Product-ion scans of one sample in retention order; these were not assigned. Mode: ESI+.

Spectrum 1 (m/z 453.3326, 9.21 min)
m/z (Th),intensity
187.0361,100
453.3348,97
187.0006,4

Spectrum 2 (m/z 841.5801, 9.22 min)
m/z (Th),intensity
841.5784,100
87.0429,50
821.5601,21
838.5992,20
839.1031,18
839.5901,17
203.1266,12
821.0567,11
527.4030,9
820.5533,9
175.1344,9
81.0286,8
145.0841,7
837.4995,6
337.1110,6
591.3735,6
839.9215,6
88.0469,5

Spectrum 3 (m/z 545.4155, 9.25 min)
m/z (Th),intensity
545.4182,100
233.1143,51
261.1432,12
543.4056,6
251.1171,5
204.2173,4
214.1569,4
386.3799,3
234.1156,3
113.0649,3
215.1593,3
477.3387,3
389.3212,3
157.1030,2
221.1190,2
263.1641,2
289.1874,2
533.9321,2

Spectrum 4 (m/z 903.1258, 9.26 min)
m/z (Th),intensity
903.1296,100
901.6183,21
900.1499,19
900.6583,16
899.6899,12
901.1467,7
899.6082,7
587.5399,7
233.1744,6
447.2947,4
87.0422,4
175.1357,3
900.2880,3
737.5128,3
899.1193,3
899.9604,3
117.0905,3
619.4199,3

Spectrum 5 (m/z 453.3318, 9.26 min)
m/z (Th),intensity
453.3324,100
187.0363,43
205.0418,6
387.9747,4
165.1073,3
338.3359,3
451.3349,3
390.7788,3
171.1516,2
95.0831,2
106.0727,2
228.0544,2
180.9944,2
221.1884,2
378.6830,2
413.3354,2
451.2371,2
293.2143,2

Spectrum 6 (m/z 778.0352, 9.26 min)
m/z (Th),intensity
778.0377,100
775.0518,21
775.5537,17
117.0882,14
776.5314,12
776.0508,10
776.2503,9
775.4936,8
87.0416,7
693.9905,7
157.1223,6
273.2054,6
101.0948,6
101.0672,6
206.1389,5
345.2350,5
774.5477,5
736.0368,5

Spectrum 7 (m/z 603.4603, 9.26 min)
m/z (Th),intensity
603.4587,100
319.1882,85
601.4457,76
317.1705,69
318.1734,21
320.1852,14
365.1338,12
600.4515,9
601.5308,8
267.1804,8
117.0892,8
585.4880,7
601.3179,7
307.1932,6
273.1786,6
175.1326,6
325.2281,6
189.1121,5

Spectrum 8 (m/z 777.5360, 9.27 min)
m/z (Th),intensity
777.5353,100
775.5552,34
775.0588,21
117.0893,16
101.0686,9
773.5585,7
87.0411,7
775.9738,6
693.9936,6
774.5534,6
99.0800,5
244.1654,5
273.1850,5
206.1412,4
221.0375,4
157.1250,4
467.3171,4
177.1161,4

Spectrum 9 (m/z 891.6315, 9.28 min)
m/z (Th),intensity
539.2411,100
175.1323,66
117.0898,59
186.1234,41
233.1757,39
540.2451,33
621.4211,32
99.0782,28
215.1468,27
679.4613,27
505.3415,26
244.1619,25
889.6607,23
302.2035,22
737.4984,21
795.5530,19
115.0738,19
680.4680,18

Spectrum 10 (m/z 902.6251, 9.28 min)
m/z (Th),intensity
902.6248,100
900.6515,31
900.1480,26
175.1340,4
899.6499,4
621.4142,4
563.3735,3
117.0877,3
899.1343,3
899.5753,3
898.6809,2
389.2649,2
215.1473,2
899.9565,2
900.4529,2
679.4568,2
447.2902,2
853.5898,2

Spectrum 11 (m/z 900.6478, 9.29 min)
m/z (Th),intensity
900.6523,100
899.1415,30
175.1332,28
117.0896,28
621.4202,25
679.4625,23
233.1763,22
505.3318,21
737.5046,18
87.0424,15
898.6920,14
447.2876,13
157.1240,12
898.1797,12
563.3860,11
897.6685,11
738.4940,11
796.5438,10

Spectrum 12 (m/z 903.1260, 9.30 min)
m/z (Th),intensity
903.1272,100
900.1465,29
900.6502,28
901.6210,21
901.1549,15
117.0896,5
899.6434,4
563.3818,4
899.1432,3
679.4590,3
175.1314,2
795.5512,2
505.3342,2
853.5856,2
737.4935,2
389.2500,2
621.4222,2
622.4164,2

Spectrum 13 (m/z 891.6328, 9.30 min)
m/z (Th),intensity
117.0893,100
175.1323,50
233.1734,50
215.1444,49
87.0428,43
539.2397,42
505.3379,36
186.1239,35
331.2295,34
302.2102,32
244.1649,29
447.2888,28
888.0972,28
81.0298,26
853.5811,25
737.5082,24
99.0807,23
889.6597,23

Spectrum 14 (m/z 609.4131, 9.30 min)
m/z (Th),intensity
609.4130,100
186.1243,11
607.4664,10
447.2853,9
215.1476,8
175.1326,8
505.3392,7
273.1867,6
117.0928,6
337.1014,5
324.2888,5
81.0294,5
193.7733,5
429.2901,5
157.1134,4
545.3608,4
99.0779,4
409.2709,4

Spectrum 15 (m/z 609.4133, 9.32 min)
m/z (Th),intensity
609.4135,100
117.0905,9
186.1237,9
99.0801,7
505.3329,6
273.1888,5
389.2451,5
175.1317,5
447.2932,5
607.4534,4
602.4142,4
331.2056,4
108.0880,3
267.1805,3
233.1706,3
247.8306,3
343.8569,3
282.1871,3

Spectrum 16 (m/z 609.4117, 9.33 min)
m/z (Th),intensity
609.4145,100
186.1244,7
117.0908,6
81.0291,6
389.2472,6
215.1427,5
447.2919,5
247.8295,4
267.1736,4
175.1311,3
273.1834,3
331.2088,3
563.3770,3
248.1631,3
607.4102,3
438.2820,3
380.2498,2
99.0787,2

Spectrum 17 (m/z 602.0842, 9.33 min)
m/z (Th),intensity
319.1907,100
447.2965,51
215.1445,43
117.0892,42
599.4238,36
99.0795,35
389.2576,35
186.1226,33
244.1669,30
247.8297,30
81.0291,30
267.1766,29
175.1335,27
563.3756,26
115.0747,25
409.2653,23
365.1322,20
273.1890,19

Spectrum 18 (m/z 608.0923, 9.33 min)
m/z (Th),intensity
215.1469,100
186.1235,98
117.0878,96
389.2471,91
247.8302,74
99.0788,71
563.3785,67
605.4769,67
157.1190,62
505.3365,57
273.1674,49
447.2960,49
331.2393,47
313.2047,42
81.0292,40
409.2680,39
267.8556,38
390.2696,38

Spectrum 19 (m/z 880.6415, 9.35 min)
m/z (Th),intensity
117.0895,100
233.1742,93
175.1318,74
262.1981,48
291.2144,38
157.1225,33
99.0782,32
87.0425,30
108.0843,29
349.2592,26
101.0949,23
878.6210,23
159.1389,21
115.0750,21
204.1547,20
263.2054,14
657.4710,13
195.1491,13

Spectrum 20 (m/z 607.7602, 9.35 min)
m/z (Th),intensity
247.8291,100
186.1256,68
267.1779,67
447.2908,60
157.0997,52
305.8675,51
605.4276,49
563.3716,49
389.2501,45
351.2343,44
175.1336,43
117.0901,42
215.1479,41
409.2639,39
505.3342,38
81.0300,38
302.2080,37
448.3013,37

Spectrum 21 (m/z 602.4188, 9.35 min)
m/z (Th),intensity
117.0894,100
447.2934,56
81.0295,53
319.1865,52
599.4361,50
244.1655,48
389.2481,45
186.1258,41
157.1210,38
267.1743,33
247.8256,31
302.2054,31
600.4380,30
313.1975,30
505.3347,28
99.0803,28
215.1490,27
467.3093,24

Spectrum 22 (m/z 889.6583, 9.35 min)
m/z (Th),intensity
117.0898,100
175.1324,81
887.6021,59
273.1883,57
888.1030,56
233.1745,54
244.1664,52
563.3765,49
621.4209,44
505.3379,43
331.2275,42
302.2067,40
389.2531,39
447.2961,39
737.5056,37
795.5475,36
101.0943,36
679.4609,36

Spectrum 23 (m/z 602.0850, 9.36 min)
m/z (Th),intensity
267.1740,100
117.0889,84
247.8306,82
447.2946,80
505.3379,73
215.1428,69
409.2713,69
389.2484,69
81.0310,67
175.1344,65
233.1756,64
87.0426,62
331.2122,62
599.4186,57
115.0761,51
248.1666,50
313.2028,48
443.3564,48

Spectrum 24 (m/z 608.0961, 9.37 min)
m/z (Th),intensity
186.1226,100
99.0802,86
247.8322,82
447.2921,74
81.0308,67
563.3802,67
438.2853,60
267.1735,55
438.7915,55
389.2560,53
467.3067,53
248.1619,53
605.4494,53
244.1667,52
331.2092,52
117.0909,51
175.1329,50
302.2091,45

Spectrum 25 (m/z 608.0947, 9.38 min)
m/z (Th),intensity
175.1316,100
447.2916,93
247.8307,88
505.3337,73
267.1779,71
389.2520,69
186.1226,67
325.2199,63
157.1220,62
563.3737,61
248.1640,61
564.3768,60
81.0295,57
273.1846,56
244.1671,56
215.1441,55
99.0780,51
233.1742,50

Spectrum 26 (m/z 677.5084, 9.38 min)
m/z (Th),intensity
677.5070,100
365.1368,46
337.1063,22
366.1388,8
435.2876,6
675.5194,5
338.1082,5
675.4763,5
590.4855,3
572.4758,3
674.5154,2
591.4960,2
391.2384,2
631.4072,2

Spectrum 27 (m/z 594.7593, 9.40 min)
m/z (Th),intensity
117.0891,100
108.0854,73
137.1082,72
175.1326,52
166.1262,48
195.1479,45
310.3084,42
81.0301,36
157.1207,36
233.1728,36
505.3275,30
215.1495,29
273.1890,26
87.0419,25
101.0929,24
99.0793,23
115.0772,22
591.4631,22

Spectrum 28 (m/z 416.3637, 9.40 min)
m/z (Th),intensity
416.3644,100
151.0744,88
191.1028,20
152.0795,16
150.0663,9
123.0761,6
137.0587,4
192.1095,4
177.0887,4

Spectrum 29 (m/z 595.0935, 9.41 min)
m/z (Th),intensity
108.0847,100
117.0899,75
175.1321,69
99.0786,51
157.1205,46
137.1054,43
115.0739,41
310.3105,40
195.8063,39
81.0301,35
186.1229,31
195.1488,30
389.2568,28
215.1507,28
233.1745,28
166.1276,28
244.1680,27
505.3308,24

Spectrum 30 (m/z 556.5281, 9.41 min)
m/z (Th),intensity
556.5302,100
538.5197,66
539.5208,29
284.2931,24
87.0423,22
520.5110,22
252.2700,19
270.2770,18
266.2853,13
554.4243,13
251.0015,12
538.4651,10
554.4674,10
553.8511,8
109.1000,8
157.1030,8
286.2917,8
157.1171,7

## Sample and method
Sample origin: Homo sapiens
Acquired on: maXis
Study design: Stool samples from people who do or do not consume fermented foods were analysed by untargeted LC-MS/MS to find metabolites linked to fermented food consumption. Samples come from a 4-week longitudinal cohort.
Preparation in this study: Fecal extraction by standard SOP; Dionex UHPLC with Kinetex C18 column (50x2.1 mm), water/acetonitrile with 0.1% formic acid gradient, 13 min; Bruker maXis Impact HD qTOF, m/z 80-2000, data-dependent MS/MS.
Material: feces
Dataset: Danone fermentation study
Tags: fecal, fermentation, fermented foods
